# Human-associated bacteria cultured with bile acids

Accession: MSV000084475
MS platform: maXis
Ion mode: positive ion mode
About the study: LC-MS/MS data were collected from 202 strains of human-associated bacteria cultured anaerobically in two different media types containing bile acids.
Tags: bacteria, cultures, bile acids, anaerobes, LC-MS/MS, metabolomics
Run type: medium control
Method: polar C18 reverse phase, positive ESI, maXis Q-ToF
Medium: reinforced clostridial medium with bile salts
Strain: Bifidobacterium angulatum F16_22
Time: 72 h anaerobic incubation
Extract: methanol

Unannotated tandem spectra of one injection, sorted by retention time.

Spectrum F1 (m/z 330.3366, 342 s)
#mz	rel_int
330.3340	100
88.0742	23
271.1218	15
312.3325	15
234.1932	12
102.0895	11
136.0644	11
289.1615	11
304.8761	10
132.9133	9
135.0043	9
224.9082	7
258.8566	7
231.9355	7
211.1654	6
301.0847	6

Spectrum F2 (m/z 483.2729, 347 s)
#mz	rel_int
437.2651	100
438.2674	56
128.9543	18
439.2840	14
201.1248	11
420.2538	11
455.2670	10
393.1682	10
158.9635	9
344.8772	9
411.2191	9
220.9263	9
287.1597	8
339.0391	8
417.2388	7
435.2559	7
392.0540	7
437.3216	7
456.2871	7
440.2670	7
279.1544	6
439.2221	6
380.8095	6
295.1170	5
99.9899	5
333.0427	5
240.1000	4

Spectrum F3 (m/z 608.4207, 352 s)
#mz	rel_int
357.2791	100
358.2822	35
449.2582	20
431.2443	15
467.2670	13
450.2624	8
412.2732	6
403.2690	5
203.1780	5
359.2852	5
432.2514	4
243.2110	4
394.2666	4

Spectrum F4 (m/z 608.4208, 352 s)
#mz	rel_int
357.2788	100
358.2822	31
449.2582	23
431.2486	13
467.2691	10
450.2613	7
412.7756	6
135.1161	5
394.2592	5
403.2672	5
195.1369	5
468.2740	4

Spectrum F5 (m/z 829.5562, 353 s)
#mz	rel_int
437.2649	100
437.1941	35
438.2682	30
415.2831	10
829.5616	10
439.2682	6
438.1940	6
455.2770	4

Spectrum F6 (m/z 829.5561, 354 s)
#mz	rel_int
437.2643	100
438.2686	25
437.1946	23
455.2721	5
829.5594	5
415.2855	5
439.2699	4
438.1908	4

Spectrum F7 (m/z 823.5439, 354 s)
#mz	rel_int
823.5428	100
437.2654	77
431.2469	53
467.2689	41
449.2592	40
627.3962	24
432.2572	21
468.2420	17
450.2566	16
438.2661	12
627.9004	12
600.8907	12
433.2088	12
449.3079	10
437.2047	9
468.2829	9
609.4005	8
413.2538	8
618.8925	7
559.3455	7
416.2946	7
433.2557	7
192.9471	6
415.2965	6
469.2632	6
620.8900	6
629.4029	6
415.2564	6
249.0791	5
282.2866	5
531.0754	5
572.8435	5
417.2751	5
485.2888	5
417.1986	5
465.2448	5

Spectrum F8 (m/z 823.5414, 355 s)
#mz	rel_int
823.5393	100
437.2677	50
449.2580	46
467.2686	19
437.1929	18
431.2458	18
415.2776	14
628.3911	10
416.2969	9
757.5385	8
438.1939	7
618.8958	7
357.2892	7
468.2831	6
472.2755	6
627.9135	5
644.4392	5
627.8817	5
609.3892	5
784.7648	5
609.3589	5
611.4066	5
543.6862	5
601.2596	5
485.2771	5
115.0838	4
429.2507	4
438.2504	4
600.8747	4
432.2773	4
105.0699	4
628.9032	4
462.2765	4
475.2708	4
214.1596	4
316.1423	4

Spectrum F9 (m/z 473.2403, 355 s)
#mz	rel_int
415.2839	100
431.2480	62
416.2838	31
449.2553	27
395.2290	21
437.2648	19
82.9466	13
413.2319	13
433.2943	11
140.0698	9
417.2532	9
434.3038	9
250.1783	8
396.2228	8
436.2490	8
80.9474	7
284.1005	7
397.2252	6
438.2621	6
432.2446	5
467.2662	5

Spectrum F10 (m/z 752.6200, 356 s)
#mz	rel_int
415.2840	100
360.3234	44
416.2939	20
433.2877	19
361.3271	13
362.3425	7
417.2927	6
685.2020	6
359.1714	5
155.0672	5
357.2847	5
251.0780	5
414.2778	5
229.1584	4
417.2032	4
547.2326	4
109.0999	4
167.1776	4

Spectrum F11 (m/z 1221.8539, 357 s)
#mz	rel_int
829.5575	100
830.5585	51
437.2641	48
831.5621	18
438.2657	14
824.5437	12
825.5460	11
823.5402	6

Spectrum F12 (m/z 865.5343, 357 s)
#mz	rel_int
473.2406	100
475.2368	42
437.2670	26
474.2426	23
476.2488	13
469.3268	10
357.2766	8
851.5318	7
524.7402	6
531.1643	6
80.9464	6
416.2777	6
449.2546	6
861.5141	5
217.1103	5
415.0789	5
467.2466	5
475.1921	5
525.2945	5
830.5453	4
358.2831	4
415.2794	4
549.0565	4

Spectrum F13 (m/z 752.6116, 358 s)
#mz	rel_int
415.2814	100
360.3133	33
433.2929	32
416.2817	32
438.2768	13
361.3459	11
434.2952	11
435.3115	8
321.2479	7
622.0175	7
545.2297	7
394.2559	6
167.1100	6
512.2095	5
357.2812	5
360.2813	5
361.3138	5
417.2565	5
751.0832	5
415.6683	5
417.3026	4
449.2474	4
506.2560	4
365.1851	4

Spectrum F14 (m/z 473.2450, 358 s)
#mz	rel_int
415.2832	100
80.9460	65
431.2440	59
449.2549	41
437.2625	38
82.9434	37
467.2713	28
416.2850	26
431.7454	18
433.2890	16
413.2397	13
434.2896	13
140.0634	12
226.9514	12
409.1260	12
439.2722	11
179.0837	8
175.1062	7
473.2459	7
450.2325	6
436.8762	6
414.2369	6
438.2661	5

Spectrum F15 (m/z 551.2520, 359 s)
#mz	rel_int
437.2646	100
438.2706	28
505.2556	18
415.2791	13
472.7073	7
137.0935	5
96.9215	5
401.6765	5
140.0726	5
357.2770	5
439.2991	5
528.3200	5
155.0801	5
302.0848	5
439.2714	4
489.2179	4
548.3195	4
432.2356	4

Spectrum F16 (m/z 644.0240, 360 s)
#mz	rel_int
437.2592	100
573.2382	39
644.0238	36
438.2649	29
505.2576	21
506.2554	19
297.1181	16
351.1275	16
304.9143	15
422.7378	15
255.0223	15
617.1974	15
380.9514	13
638.0529	13
209.0612	13
398.9021	13
439.2692	12
268.3060	12
358.2725	11
416.2666	11
602.2842	10
307.1469	9
440.2716	9
542.2203	9
229.1011	9
323.1590	9
363.1721	9
226.9528	9
415.2814	9
424.2565	8
473.2345	8
293.9706	8
422.2918	8
511.2164	8
555.1991	8
360.3263	8

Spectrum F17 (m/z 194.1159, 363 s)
#mz	rel_int
135.0442	100
107.0481	31
194.1191	19
95.0457	14
120.0717	9
142.0753	9
91.0515	8
105.0695	7
98.0613	7
163.1318	7
108.0524	5

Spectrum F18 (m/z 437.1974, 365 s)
#mz	rel_int
437.1942	100
235.9355	14
95.0845	11
282.1395	11
164.9215	10
117.9650	9
404.8331	9
292.9911	9
373.1546	9
142.9784	8
390.2401	8
418.7315	8
81.9636	8
108.0897	8
317.9922	8
160.9765	7
387.1569	7
128.9546	7
258.8924	6
272.9589	6
419.2603	6
82.0584	6
158.9750	5

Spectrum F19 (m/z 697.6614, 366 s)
#mz	rel_int
360.3298	100
226.9520	35
361.3328	27
288.9198	21
175.0328	14
294.1796	11
499.2339	11
216.9283	10
336.8851	10
379.0074	10
123.0819	10
533.8748	9
321.1509	9
437.2074	8
485.0350	8
376.9998	8
449.9319	8
521.1735	8
526.7844	8
415.8509	8
563.2083	8
577.1154	8
320.9499	8
360.8890	8
437.2594	8
394.8635	7
534.9093	7
603.2142	7
662.8248	7
438.2623	6
620.1338	6
189.0212	6
617.9957	6
498.9006	6
629.1918	6
626.9014	5

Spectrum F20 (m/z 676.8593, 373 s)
#mz	rel_int
200.9514	100
336.9268	22
128.9543	20
338.3363	14
343.1360	14
164.1258	13
374.8983	12
262.9226	12
427.1884	12
308.8468	12
446.9048	11
366.9008	11
90.9747	11
339.3452	10
388.8714	10
287.2372	9
498.0893	9
149.1303	9
212.9313	9
321.3193	9
341.0695	9
508.2247	9
326.9139	9
657.1997	9
316.9185	8
402.9967	8
226.9520	8
121.0980	8
451.2171	8
522.9387	8
361.3318	8
555.0181	8
229.0429	7
301.0941	7
230.9359	7
646.9141	7

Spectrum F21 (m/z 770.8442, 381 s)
#mz	rel_int
437.1948	100
226.9501	51
158.9631	20
336.9192	15
438.2038	12
90.9769	11
169.1184	10
362.9297	9
430.8521	9
498.9031	9
476.9417	9
360.3135	8
572.8688	8
521.0765	8
185.0120	7
200.9620	7
729.0762	7
767.4833	7
227.9523	6
377.1617	6
458.8879	6
430.9077	6
232.9143	6
294.9393	6
298.0112	6
372.8792	6
487.2115	6
530.0657	6
88.9765	5
433.2499	5
486.0549	4
586.9921	4
630.8282	4

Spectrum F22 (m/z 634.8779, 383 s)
#mz	rel_int
226.9500	100
158.9619	41
294.8645	15
362.9146	13
200.9470	12
443.2471	12
221.1147	12
427.8730	10
633.3748	10
83.0629	9
315.1909	9
90.9781	8
363.0519	8
142.9660	8
597.3488	8
294.9962	8
310.9235	8
460.1418	8
536.1850	8
323.0215	7
362.8504	7
294.9265	7
498.9922	7
437.1958	7
573.8146	7
159.9714	6
264.9324	6
592.8027	6
297.1252	6
399.6547	6
283.2645	5
428.8391	5
362.9457	5
568.0449	5

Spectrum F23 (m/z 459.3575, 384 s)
#mz	rel_int
459.3576	100
200.9539	10
173.0737	10
415.2872	8
149.0209	7
158.9600	7
390.3038	7
194.1076	6
359.2686	6
324.1603	6
213.9779	4
380.1395	4

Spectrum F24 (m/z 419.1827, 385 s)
#mz	rel_int
419.1837	100
90.9752	24
285.1083	23
158.9675	15
165.0954	12
257.1396	12
80.9488	11
107.0828	11
285.3080	10
135.1177	10
287.1609	10
146.9893	10
131.0830	9
317.0432	9
141.0870	8
159.0061	8
288.1428	8
360.3182	7
417.2274	6
401.1689	5

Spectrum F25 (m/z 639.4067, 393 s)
#mz	rel_int
639.4080	100
301.1368	11
636.3906	8
226.9461	8
270.9788	7
465.2592	7
513.2696	7
287.1386	6
140.0655	6
152.0394	6
268.9567	6
262.9537	6
227.9558	5
174.9557	5
509.3018	5
324.2001	5
185.8905	5
90.9779	5
158.9623	5
254.8994	5
401.2104	5
572.0877	5
200.9502	5
307.2196	5
357.1414	5
368.0487	5
555.3124	4
245.0752	4
279.1006	4
378.9299	4
310.9385	4
255.0644	4
282.2807	4
305.1068	4
457.2214	4
637.1351	3

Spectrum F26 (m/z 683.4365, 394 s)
#mz	rel_int
683.4366	100
357.0643	17
351.2384	12
224.8830	11
158.9657	10
556.8229	10
280.9174	9
348.2597	9
500.1432	9
452.9671	9
343.1383	8
344.8097	8
226.9500	8
332.1312	8
477.3436	8
341.2133	8
352.9150	8
383.2016	8
388.8472	7
456.8167	7
526.4605	7
335.2222	7
425.1530	7
263.1552	6
228.8910	6
386.7759	6
348.9079	5
349.1615	5
636.7218	5
90.9733	5
184.8818	5
344.2198	4

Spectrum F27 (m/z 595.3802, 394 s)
#mz	rel_int
595.3799	100
252.8706	35
226.9494	22
200.9501	16
312.3159	15
184.8878	15
320.8697	14
229.0986	13
360.9597	13
346.7843	12
201.9480	11
352.9142	10
409.0910	10
324.8237	10
467.3143	10
361.3399	10
332.9138	9
379.2184	9
158.9603	9
474.2774	9
576.3569	9
190.9427	8
311.2937	7
325.0375	7
321.1371	7
554.9569	7
313.1394	6
592.4252	6

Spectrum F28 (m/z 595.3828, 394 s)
#mz	rel_int
595.3820	100
184.8863	22
200.9548	10
362.8702	8
226.9521	6
158.9645	6
123.9578	5
193.0460	5
123.0417	5
243.1160	4
312.3163	4
215.1408	4
254.9695	4
310.1377	4
358.3658	4
559.3890	4
90.9805	4
146.9597	4
216.9428	3
327.9190	3
461.4132	3
272.9715	3
311.2965	3
526.2817	3
193.0832	3
251.1967	3
301.0637	3
427.1989	3
197.0659	3
252.8725	3
502.1536	3
320.8592	3
317.8516	3
352.3185	3
469.2372	3
577.1325	3

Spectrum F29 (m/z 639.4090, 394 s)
#mz	rel_int
639.4102	100
301.1431	21
637.1038	18
295.8543	18
158.9655	17
519.3157	14
302.1534	14
227.8748	12
345.2405	10
313.2831	10
636.4079	9
307.2565	9
462.3235	9
306.2493	9
266.2570	8
404.9206	8
226.8783	8
257.0307	8
200.9565	8
336.9405	7
510.7930	7
144.9348	7
355.3361	7
620.0908	7
636.3414	7
305.2056	7
310.3072	7
226.9467	7
264.9300	7
235.0068	6
574.2316	6
243.9436	6
330.8587	6
300.8940	5
446.8174	5
353.1920	4

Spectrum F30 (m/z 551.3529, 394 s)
#mz	rel_int
551.3558	100
345.2372	15
184.8887	14
195.1003	11
123.0393	9
360.3468	9
367.3085	9
111.1189	8
158.9633	8
219.1115	8
212.9643	8
437.2596	8
418.8329	8
247.1336	8
369.2210	7
250.1800	6
395.2363	6
490.2775	6
268.2912	6
548.3232	6
288.1362	5
548.3854	5
246.1103	4
326.8358	4
355.2355	4

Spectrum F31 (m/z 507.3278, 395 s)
#mz	rel_int
507.3245	100
437.1952	13
184.8914	10
232.0930	7
254.9832	7
121.0260	6
381.1832	6
182.8919	6
230.2153	6
439.2135	5
222.9718	5
240.2353	5
369.1435	5
252.8781	5
504.2905	5
186.9125	4
371.1623	4
331.2241	3

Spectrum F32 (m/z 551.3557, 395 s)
#mz	rel_int
551.3568	100
149.0167	9
128.9519	8
193.1598	8
210.0599	8
488.3137	7
293.1342	7
223.0459	7
247.2351	7
127.0361	7
323.8630	6
300.2891	6
490.8888	6
548.3871	6
549.2772	6
311.2958	5
197.9939	5
216.0983	5
349.0324	5
431.2230	5
212.9697	4
339.0907	4

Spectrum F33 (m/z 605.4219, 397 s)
#mz	rel_int
200.9530	100
605.4251	43
336.9291	16
298.8904	8
420.8175	7
319.1317	7
351.2149	7
128.9415	7
326.9053	7
332.8522	6
309.2116	6
151.0723	5
235.0309	5
438.1937	5
528.2176	5
589.2753	5
263.9087	5
95.0871	5
245.1424	4
291.9389	4

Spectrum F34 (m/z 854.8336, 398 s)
#mz	rel_int
378.9196	100
310.9281	35
174.9532	34
226.9517	28
582.8778	24
446.8986	18
446.2505	15
321.8644	15
336.9336	15
409.1160	15
597.4282	14
514.8916	14
242.9416	14
677.6564	13
851.5724	12
200.9514	12
598.8467	12
448.8121	11
480.8510	11
310.8348	11
311.0096	11
388.8407	11
482.7529	11
478.8401	11
852.5255	10
322.9659	10
369.7804	10
734.8286	10
292.3000	10
377.2398	10
624.2542	10
312.9360	9
513.2263	9
549.8911	9
344.8203	9
380.9116	9

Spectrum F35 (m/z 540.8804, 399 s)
#mz	rel_int
200.9524	100
311.2933	15
256.2564	13
284.2942	9
224.8878	8
393.1848	8
142.9398	7
406.3428	7
128.9529	7
350.2551	7
370.9477	7
383.1667	6
433.2962	6
185.8945	6
275.0315	5
158.9632	5
216.1821	5
285.0087	5
344.1310	5
283.2600	5
184.8851	5
266.9892	5
297.9070	4
90.9769	4
290.8455	4

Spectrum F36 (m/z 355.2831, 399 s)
#mz	rel_int
355.2802	100
119.0509	28
77.0033	21
78.9859	14
133.0642	11
155.0668	11
113.0429	11
297.2505	11
105.0145	10
222.8844	10
277.2197	9
149.0717	9
225.1520	9
135.0841	9
116.0584	8
120.0507	8
313.2121	8
147.0830	8
143.0388	7
336.3176	7
149.1312	7
353.2474	7
163.1463	7
158.9664	7
139.0559	6
336.0584	6

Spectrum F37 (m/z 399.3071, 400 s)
#mz	rel_int
399.3100	100
284.8569	12
129.0511	10
227.1291	9
343.2290	9
114.0886	9
238.2475	8
309.1974	8
355.2041	8
192.9868	7
241.0433	7
357.1498	7
253.1377	6
287.1040	6
278.2141	6
311.3037	5

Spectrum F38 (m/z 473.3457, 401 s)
#mz	rel_int
473.3456	100
200.9551	36
289.1523	7
417.3091	6
290.0904	6
181.1522	6
158.9651	5
306.1706	5
162.9048	5
326.2899	5
376.2437	5
226.9506	4
232.9262	4
268.9312	4
208.9954	4
297.1849	3
289.0862	3

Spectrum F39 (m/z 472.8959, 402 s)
#mz	rel_int
200.9532	100
158.9642	18
132.9652	16
392.2161	13
336.9303	11
346.8214	10
471.3209	10
419.4286	9
470.4860	9
139.0730	9
267.1043	8
471.3640	8
90.9746	8
384.7664	7
417.3323	7
463.4715	5

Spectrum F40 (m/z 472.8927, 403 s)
#mz	rel_int
200.9515	100
201.9542	9
226.8764	9
95.0847	7
397.0312	6
183.2148	6
470.3958	6
250.1710	5
268.9510	5
335.2559	5
471.3784	5
83.0571	5
223.0563	5
351.1847	5
470.4324	4
398.1295	4
250.8804	4
336.9199	4
